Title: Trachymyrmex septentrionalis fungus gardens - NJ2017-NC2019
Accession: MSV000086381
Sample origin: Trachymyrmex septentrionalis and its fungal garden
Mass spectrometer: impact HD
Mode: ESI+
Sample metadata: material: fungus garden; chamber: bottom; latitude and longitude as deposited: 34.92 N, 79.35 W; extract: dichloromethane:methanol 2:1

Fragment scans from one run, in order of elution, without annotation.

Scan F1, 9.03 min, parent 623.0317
VS >50%	540.0051, 620.7068, 623.0328
S 20-50%	475.9881, 477.9877, 558.0172
M 5-20%	289.9319, 331.9473, 373.9544, 393.9629, 413.9717, 415.9662, 455.9864, 476.9993, 541.0027
W <5%	269.9228, 287.9328, 311.9355, 333.9388, 351.9583, 354.9330, 411.9796, 559.0224, 620.5674

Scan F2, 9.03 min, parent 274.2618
VS >50%	274.2612
M 5-20%	70.0323, 88.0464, 106.0589, 230.1300, 254.2345, 256.2477, 272.2448
W <5%	230.2278

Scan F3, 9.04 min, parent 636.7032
VS >50%	636.7029
M 5-20%	324.3536, 352.3860, 633.5496
W <5%	252.1428, 293.1680, 296.3233, 325.3537, 329.3526, 353.3831, 356.3790, 575.2748, 618.6877, 619.6885, 633.3501, 634.4528, 634.4929, 634.5383, 634.5946

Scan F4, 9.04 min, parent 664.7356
VS >50%	664.7339
S 20-50%	352.3860
M 5-20%	353.3905, 495.2659, 661.5385, 661.5800
W <5%	123.0903, 124.0208, 136.0392, 191.0818, 207.0853, 338.3700, 437.3448, 551.3372, 607.3948, 646.7220, 661.4767, 662.4824, 662.5494, 662.6264

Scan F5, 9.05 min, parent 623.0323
VS >50%	540.0040, 620.7067, 623.0320
S 20-50%	393.9645, 475.9927, 477.9856, 558.0160
M 5-20%	269.9221, 274.9213, 289.9307, 329.9495, 331.9445, 351.9519, 413.9720, 415.9663, 416.9557, 455.9834, 541.0022
W <5%	125.9671, 290.9129, 291.9274, 309.9369, 373.9541, 391.9662, 457.9767, 476.9893, 621.4875

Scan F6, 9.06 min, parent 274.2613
VS >50%	274.2603
M 5-20%	88.0460, 100.0473, 102.0626, 106.0592, 212.2203, 230.2307, 254.2370, 256.2500, 272.2455
W <5%	230.1246

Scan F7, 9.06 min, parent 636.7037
VS >50%	636.7030
M 5-20%	324.3529, 352.3876, 618.6853, 633.5409
W <5%	212.1490, 296.3203, 297.3193, 311.2791, 325.3588, 328.3463, 353.3929, 495.2639, 619.6942, 633.4670, 634.1540, 634.3719, 634.4548, 634.5302, 634.7236

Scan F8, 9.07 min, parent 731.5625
VS >50%	433.3024, 731.5598
S 20-50%	434.3056, 729.5472
M 5-20%	319.2132, 321.2318, 435.3129, 728.5876
W <5%	137.0340, 161.1071, 184.0513, 282.2663, 293.2003, 333.1986, 335.2075, 436.3185, 451.3191, 475.3158, 592.5078, 664.5864, 665.4601, 687.4434, 710.6749, 711.5493, 711.6662, 713.5461, 714.5529, 728.5187, 728.6727, 729.4682

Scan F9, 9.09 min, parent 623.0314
VS >50%	540.0045, 623.0302
S 20-50%	393.9614, 455.9843, 475.9908, 477.9850, 558.0166, 620.7077
M 5-20%	289.9312, 291.9298, 331.9428, 351.9489, 353.9488, 413.9706, 415.9683, 457.9755, 478.9844, 541.0027
W <5%	125.9651, 247.9165, 269.9273, 290.9168, 395.9610

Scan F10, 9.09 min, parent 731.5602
VS >50%	433.3032, 731.5609
S 20-50%	434.3053, 729.5464
M 5-20%	319.2131, 321.2292, 687.4480
W <5%	282.2656, 293.2041, 333.1948, 370.3908, 435.3062, 436.3077, 575.5016, 591.5002, 676.5866, 710.6667, 713.5606, 715.5680, 728.6210, 729.4343, 729.6486

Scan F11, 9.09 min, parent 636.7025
VS >50%	636.7029
M 5-20%	324.3539, 352.3856
W <5%	311.2863, 325.3526, 328.3497, 353.3879, 618.6857, 619.7009, 633.4376, 633.4849, 633.5524, 634.4469, 634.5558, 634.6050, 634.7225

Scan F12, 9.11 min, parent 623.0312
VS >50%	540.0046, 623.0316
S 20-50%	477.9851, 558.0159, 620.7064
M 5-20%	291.9258, 329.9503, 331.9433, 333.9405, 351.9507, 353.9448, 393.9638, 413.9691, 415.9655, 455.9832, 457.9827, 475.9874, 541.0081
W <5%	125.9672, 269.9238, 289.9295, 290.9146, 309.9387, 373.9590, 559.0214, 602.0241

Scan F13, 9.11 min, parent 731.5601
VS >50%	433.3011, 731.5591
S 20-50%	434.3068, 729.5475
M 5-20%	319.2133, 321.2302, 713.5508, 729.6567
W <5%	184.0559, 293.2032, 295.2127, 335.2033, 340.3803, 434.3809, 575.5096, 591.4971, 592.4987, 676.5839, 687.4432, 714.5626, 715.5547, 716.5750, 728.5750, 728.6888

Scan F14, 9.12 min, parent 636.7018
VS >50%	636.7026
S 20-50%	324.3523, 352.3873
M 5-20%	353.3894
W <5%	109.0748, 189.1465, 296.3218, 325.3585, 575.2675, 618.7065, 619.6915, 633.3500, 633.4745, 633.5381, 633.5850, 634.3436, 634.6698, 634.7141, 635.1420

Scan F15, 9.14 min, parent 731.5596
VS >50%	433.3039, 731.5612
S 20-50%	434.3062, 729.5485
M 5-20%	184.0540, 319.2164, 321.2333, 435.3103, 687.4420, 713.5488, 729.6796
W <5%	109.0764, 135.0926, 181.0650, 217.1790, 282.2662, 293.1974, 322.2377, 333.1920, 334.2035, 335.2056, 436.3327, 477.3231, 575.5125, 576.5104, 591.4992, 687.5558, 688.4364, 689.5468, 711.6677, 714.5391, 715.5601, 728.5901, 728.6673, 729.3301, 729.4499

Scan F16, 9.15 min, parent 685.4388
VS >50%	685.4370
S 20-50%	282.2684, 666.6451
M 5-20%	264.2536, 283.2670, 300.2766, 459.3153, 648.6390, 649.6309, 667.6384, 668.5316, 682.5520, 682.5954, 683.5482, 683.6196
W <5%	97.0704, 149.1098, 265.2569, 318.2941, 639.5331, 665.6229, 668.6396, 683.3542, 683.4582

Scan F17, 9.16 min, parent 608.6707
VS >50%	608.6712
S 20-50%	296.3197
M 5-20%	352.3863, 590.6602
W <5%	282.3078, 297.3231, 300.3172, 324.3542, 338.3703, 353.3884, 354.3958, 356.3821, 357.3833, 591.6611, 592.6710, 605.5167, 606.4354, 606.6547, 606.6909

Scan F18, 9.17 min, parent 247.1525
VS >50%	124.0614
S 20-50%	148.0644
M 5-20%	107.0344, 125.0650, 165.0925
W <5%	83.0301, 189.0952

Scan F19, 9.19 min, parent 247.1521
VS >50%	124.0617
S 20-50%	148.0639
M 5-20%	107.0334, 125.0642
W <5%	83.0297, 149.0696, 165.0933, 189.0947

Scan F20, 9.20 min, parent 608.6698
VS >50%	608.6710
S 20-50%	296.3203
M 5-20%	352.3852, 590.6611
W <5%	282.2652, 282.2994, 297.3239, 300.3170, 301.3144, 324.3509, 338.3691, 353.3876, 354.3948, 356.3817, 591.6624, 605.5155, 606.4147, 606.6917

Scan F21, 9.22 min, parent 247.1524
VS >50%	124.0616
S 20-50%	148.0639
M 5-20%	107.0326, 165.0923
W <5%	83.0293, 125.0646, 189.0951

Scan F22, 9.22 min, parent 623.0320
VS >50%	540.0041, 623.0321
S 20-50%	475.9882, 477.9842, 558.0161
M 5-20%	289.9295, 290.9156, 331.9435, 351.9502, 393.9633, 413.9710, 415.9685, 455.9835, 457.9806, 541.0066, 620.7061
W <5%	287.9354, 329.9482, 333.9385, 349.9537, 353.9475, 395.9583

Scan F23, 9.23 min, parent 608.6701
VS >50%	608.6701
M 5-20%	296.3201, 297.3214, 352.3855, 590.6600
W <5%	123.0919, 226.9356, 282.2693, 282.3052, 283.3092, 300.3133, 324.3601, 338.3734, 353.3857, 356.3773, 467.3748, 591.6608, 592.6105, 605.4703, 605.6600, 606.4009, 606.5858

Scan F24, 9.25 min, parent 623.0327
VS >50%	540.0034, 623.0309
S 20-50%	393.9643, 475.9903, 477.9846, 558.0157
M 5-20%	125.9673, 289.9302, 331.9453, 333.9396, 351.9500, 353.9470, 373.9571, 413.9712, 415.9655, 455.9826, 457.9734, 541.0075
W <5%	287.9387, 290.9157, 291.9265, 329.9503, 395.9569, 559.0208, 620.7035

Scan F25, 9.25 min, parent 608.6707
VS >50%	608.6707
M 5-20%	296.3203, 297.3218, 352.3858, 590.6579
W <5%	184.0559, 184.8707, 200.9341, 226.9353, 228.8868, 282.3041, 283.2533, 300.3105, 313.1656, 324.3564, 338.3698, 353.3875, 356.3804, 437.1853, 591.6516

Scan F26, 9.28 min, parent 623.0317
VS >50%	540.0045, 623.0323
S 20-50%	393.9632, 455.9822, 475.9909, 477.9848, 558.0142
M 5-20%	289.9314, 292.9107, 311.9355, 331.9457, 333.9393, 351.9526, 395.9569, 413.9710, 415.9660, 457.9813, 541.0027
W <5%	291.9245, 353.9455, 373.9572

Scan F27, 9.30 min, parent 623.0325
VS >50%	540.0047, 623.0322
S 20-50%	393.9642, 477.9855, 558.0156
M 5-20%	289.9346, 331.9464, 351.9507, 373.9586, 413.9695, 415.9656, 455.9827, 457.9824, 475.9897, 541.0027
W <5%	269.9253, 287.9353, 333.9427, 353.9441

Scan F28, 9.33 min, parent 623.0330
VS >50%	540.0046, 623.0317
S 20-50%	475.9900, 477.9855, 558.0165
M 5-20%	289.9333, 331.9443, 351.9513, 393.9630, 413.9713, 415.9664, 455.9833, 457.9771, 541.0089
W <5%	290.9152, 291.9250, 329.9518, 333.9384, 353.9502, 391.9648, 478.9870, 559.0210

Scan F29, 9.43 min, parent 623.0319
VS >50%	540.0035, 623.0314
S 20-50%	393.9646, 455.9838, 475.9886, 477.9859, 558.0146
M 5-20%	289.9308, 331.9445, 351.9518, 413.9713, 415.9667, 457.9789, 541.0053
W <5%	125.9668, 248.9647, 269.9247, 291.9278, 311.9384, 329.9487, 333.9394, 353.9491, 395.9615, 478.9846

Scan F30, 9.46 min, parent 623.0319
VS >50%	540.0032, 623.0319
S 20-50%	393.9628, 475.9890, 477.9855, 558.0150
M 5-20%	289.9326, 331.9439, 351.9513, 413.9702, 415.9665, 455.9835, 457.9791, 541.0074
W <5%	269.9254, 291.9272, 329.9459, 353.9462, 478.9836

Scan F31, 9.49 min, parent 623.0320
VS >50%	540.0041, 623.0322
S 20-50%	393.9638, 455.9827, 477.9855, 558.0158
M 5-20%	289.9319, 331.9434, 351.9530, 353.9482, 413.9708, 415.9667, 457.9804, 475.9885, 541.0070
W <5%	269.9235, 290.9142, 291.9271, 311.9372, 329.9485, 373.9573, 395.9601

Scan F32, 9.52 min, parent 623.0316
VS >50%	540.0043, 623.0325
S 20-50%	393.9637, 475.9892, 477.9858, 558.0157
M 5-20%	331.9450, 351.9507, 413.9710, 415.9658, 455.9837, 541.0063
W <5%	269.9250, 289.9318, 333.9401, 353.9469, 395.9599, 457.9790, 478.9820

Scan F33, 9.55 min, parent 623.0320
VS >50%	540.0034, 623.0312
S 20-50%	393.9633, 477.9852, 558.0147
M 5-20%	289.9309, 331.9451, 351.9512, 413.9701, 415.9669, 455.9821, 457.9795, 475.9899, 541.0067
W <5%	353.9463, 373.9577, 478.9811
